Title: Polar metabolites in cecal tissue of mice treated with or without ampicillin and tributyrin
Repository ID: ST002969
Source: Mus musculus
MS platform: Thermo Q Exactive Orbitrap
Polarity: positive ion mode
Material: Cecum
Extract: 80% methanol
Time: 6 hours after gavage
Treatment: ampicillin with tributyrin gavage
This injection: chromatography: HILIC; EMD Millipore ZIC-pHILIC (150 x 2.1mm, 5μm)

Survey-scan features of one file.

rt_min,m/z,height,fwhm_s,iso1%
10.70,148.060,2.0e5,21,-
10.70,205.082,1.5e5,10,-
10.70,219.098,1.3e5,19,-
10.70,174.076,1.1e5,23,-
10.70,153.041,1.1e5,15,-
10.70,96.044,9.6e4,90,-
10.70,213.094,8.9e4,52,-
10.70,246.095,7.8e4,21,-
10.70,84.056,7.8e4,29,-
10.70,199.121,5.9e4,15,-
10.74,154.134,3.5e5,17,-
10.74,220.106,3.1e5,17,-
10.74,95.060,1.8e5,78,-
10.74,120.102,1.5e5,17,-
10.74,170.118,1.4e5,97,-
10.74,143.082,1.3e5,91,-
10.74,188.103,9.5e4,23,-
10.74,87.063,6.4e4,21,-
10.74,106.050,6.0e4,14,-
10.77,84.081,3.7e5,21,-
10.77,236.080,3.1e5,15,-
10.77,168.066,2.4e5,19,-
10.77,242.102,1.8e5,15,-
10.77,74.024,1.5e5,35,-
10.77,103.086,1.4e5,101,-
10.77,235.081,1.2e5,35,-
10.77,303.071,1.1e5,14,-
10.77,175.108,1.1e5,19,-
10.77,209.069,8.8e4,23,-
10.77,100.039,8.5e4,93,-
10.77,139.087,6.9e4,69,-
10.77,99.092,6.8e4,15,-
10.77,232.040,6.3e4,17,-
10.77,175.023,6.3e4,15,-
10.77,109.101,5.8e4,21,-
10.77,155.118,5.8e4,25,-
10.77,342.202,5.7e4,12,-
10.77,655.335,1.1e5,21,37
10.77,450.768,6.6e4,23,14
10.80,315.158,1.6e5,15,-
10.80,128.071,1.2e5,65,-
10.80,144.150,9.3e4,27,-
10.80,108.057,9.2e4,12,-
10.80,156.066,8.1e4,15,-
10.80,256.166,7.8e4,17,-
10.81,473.218,1.6e5,21,22
10.83,130.159,4.6e5,17,-
10.83,160.108,4.3e5,12,-
10.83,213.123,4.2e5,54,11
10.83,146.980,2.4e5,99,-
10.83,124.100,1.9e5,6,-
10.83,265.155,1.8e5,14,-
10.83,240.109,1.7e5,14,-
10.83,215.139,1.6e5,25,-
10.83,146.081,1.3e5,25,-
10.83,237.112,1.3e5,17,-
10.83,208.064,1.2e5,12,-
10.83,277.085,1.1e5,15,-
10.83,236.073,8.6e4,23,-
10.83,221.092,7.2e4,17,-
10.83,192.123,7.2e4,15,-
10.86,149.082,4.1e5,187,7
10.86,145.097,1.5e5,19,-
10.86,276.127,1.5e5,17,-
10.86,245.161,1.5e5,14,-
10.86,175.058,1.3e5,8,-
10.86,158.081,1.2e5,19,-
10.86,231.098,1.1e5,10,-
10.86,156.102,9.3e4,63,-
10.86,64.016,8.7e4,21,-
10.86,278.065,8.0e4,10,-
10.86,262.091,7.7e4,12,-
10.86,164.038,6.9e4,14,-
10.86,167.013,5.9e4,15,-
10.86,146.027,5.7e4,8,-
10.86,119.016,5.6e4,56,-
10.90,101.107,5.3e5,15,-
10.90,139.098,2.0e5,99,-
10.90,155.107,8.9e4,88,-
10.90,169.134,8.4e4,17,-
10.90,145.134,8.2e4,14,-
10.93,312.111,1.8e5,14,-
10.93,83.085,1.7e5,23,-
10.93,131.081,1.5e5,14,-
10.93,242.115,1.5e5,14,-
10.93,142.134,1.4e5,12,-
10.93,356.218,1.2e5,8,-
10.93,94.065,1.1e5,10,-
10.93,87.055,8.2e4,21,-
10.94,519.114,1.4e5,29,26
10.96,87.092,7.0e5,10,-
10.96,161.100,1.5e5,12,-
10.99,327.158,6.7e5,23,-
10.99,176.092,4.9e5,12,-
10.99,126.091,4.3e5,6,-
10.99,119.083,2.8e5,8,-
10.99,116.029,2.7e5,6,-
10.99,330.060,2.3e5,12,-
10.99,194.129,2.3e5,10,-
11.00,461.139,8.3e4,56,-
